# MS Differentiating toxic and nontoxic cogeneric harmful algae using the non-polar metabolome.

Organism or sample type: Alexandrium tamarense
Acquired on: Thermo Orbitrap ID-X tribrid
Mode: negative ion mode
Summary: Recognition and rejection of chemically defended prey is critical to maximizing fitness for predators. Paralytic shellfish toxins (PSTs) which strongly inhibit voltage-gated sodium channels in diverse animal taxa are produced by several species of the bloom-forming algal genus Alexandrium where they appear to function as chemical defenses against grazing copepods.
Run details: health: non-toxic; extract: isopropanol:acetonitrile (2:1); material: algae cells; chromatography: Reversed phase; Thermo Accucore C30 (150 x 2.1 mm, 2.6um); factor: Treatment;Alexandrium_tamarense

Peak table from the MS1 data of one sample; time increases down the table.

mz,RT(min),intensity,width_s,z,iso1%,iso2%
648.853,11.10,1.2e5,87,-,-,-
442.894,11.11,3.1e5,102,-,-,-
593.083,11.15,9.7e4,6,-,-,-
716.841,11.23,1.2e5,73,-,-,-
840.790,11.23,1.1e5,76,-,-,-
714.844,11.28,3.5e5,86,-,-,-
611.095,11.33,9.7e4,94,-,-,-
306.919,11.34,2.0e5,101,-,-,-
659.071,11.36,1.1e5,11,-,-,-
629.043,11.42,1.0e5,18,-,-,-
636.827,11.46,1.4e5,95,-,-,-
704.815,11.48,1.6e5,91,-,-,-
850.819,11.49,2.4e5,75,-,-,-
580.865,11.51,1.3e5,73,-,-,-
444.891,11.52,1.1e5,100,-,-,-
510.882,11.57,3.4e5,100,-,-,-
638.824,11.61,1.0e5,85,-,-,-
568.839,11.63,1.3e5,91,-,-,-
772.802,11.65,1.4e5,78,-,-,-
784.828,11.65,9.7e4,13,-,-,-
782.831,11.69,3.4e5,82,-,-,-
986.794,11.70,1.6e5,6,1,26,-
918.806,11.71,2.0e5,39,-,-,-
685.864,11.71,1.3e5,3,-,-,-
753.852,11.71,1.2e5,6,-,-,-
929.839,11.72,1.2e5,8,-,-,-
719.858,11.72,1.1e5,7,-,-,-
451.039,11.72,1.0e5,10,-,-,-
983.539,11.73,3.9e5,2,1,66,-
1011.571,11.73,2.7e5,2,1,79,-
844.595,11.73,2.0e5,4,1,56,-
373.010,11.73,2.0e5,9,-,-,-
953.529,11.73,1.7e5,4,1,87,-
657.888,11.73,1.5e5,8,-,-,-
391.001,11.73,1.5e5,9,-,-,-
519.027,11.73,1.3e5,6,-,-,-
276.992,11.73,1.2e5,8,-,-,-
473.005,11.73,1.1e5,6,-,-,-
579.027,11.73,9.8e4,6,-,-,-
299.099,11.73,2.5e5,7,-,-,-
975.533,11.73,2.1e5,4,-,-,-
813.480,11.73,1.9e5,3,-,-,-
405.017,11.73,1.7e5,6,-,-,-
423.007,11.73,1.7e5,7,-,-,-
469.030,11.73,1.7e5,7,-,-,-
308.998,11.73,1.5e5,5,-,-,-
487.020,11.73,1.5e5,6,-,-,-
455.014,11.73,1.5e5,7,-,-,-
355.019,11.73,1.4e5,8,-,-,-
501.036,11.73,1.4e5,4,-,-,-
204.989,11.73,1.4e5,10,-,-,-
419.032,11.73,1.4e5,7,-,-,-
537.018,11.73,1.2e5,6,-,-,-
345.104,11.73,1.2e5,7,-,-,-
505.011,11.73,1.2e5,6,-,-,-
358.994,11.73,1.1e5,9,-,-,-
268.986,11.73,1.1e5,11,-,-,-
601.029,11.73,1.1e5,7,-,-,-
440.998,11.73,1.1e5,6,-,-,-
483.009,11.73,1.1e5,6,-,-,-
242.987,11.73,1.0e5,9,-,-,-
337.029,11.73,1.0e5,7,-,-,-
433.012,11.73,9.8e4,10,-,-,-
401.005,11.73,9.8e4,6,-,-,-
547.022,11.73,9.8e4,7,-,-,-
928.835,11.74,6.1e5,7,-,-,-
996.823,11.74,4.6e5,7,1,16,-
826.854,11.74,2.5e5,6,-,-,-
437.023,11.74,1.2e5,8,-,-,-
226.995,11.74,1.0e5,12,-,-,-
1132.798,11.75,2.4e5,6,1,24,-
894.842,11.75,1.9e5,6,-,-,-
1200.785,11.75,1.8e5,6,-,-,-
259.002,11.75,1.5e5,8,-,-,-
323.013,11.75,1.3e5,11,-,-,-
1234.778,11.75,1.2e5,3,-,-,-
690.879,11.76,2.2e5,7,2,42,-
192.989,11.76,1.5e5,9,-,-,-
291.008,11.76,1.4e5,11,-,-,-
387.026,11.76,1.3e5,9,-,-,-
1268.773,11.76,1.2e5,4,-,-,-
218.989,11.76,1.1e5,8,-,-,-
241.011,11.76,9.8e4,12,-,-,-
180.973,11.77,3.2e5,7,-,-,-
1064.810,11.77,3.1e5,7,-,-,-
758.866,11.77,2.7e5,6,-,-,-
1030.816,11.77,2.0e5,4,-,-,-
1098.804,11.77,1.9e5,4,-,-,-
962.829,11.77,1.8e5,5,-,-,-
672.859,11.77,1.0e5,8,-,-,-
594.854,11.83,1.1e5,4,-,-,-
730.829,11.83,9.8e4,3,-,-,-
526.868,11.84,1.1e5,4,-,-,-
458.880,11.84,1.0e5,4,-,-,-
390.892,11.84,9.9e4,6,-,-,-
159.975,11.84,9.8e4,8,-,-,-
254.917,11.85,9.6e4,6,-,-,-
844.595,11.86,2.3e5,3,1,55,-
1011.571,11.86,1.3e5,3,-,-,-
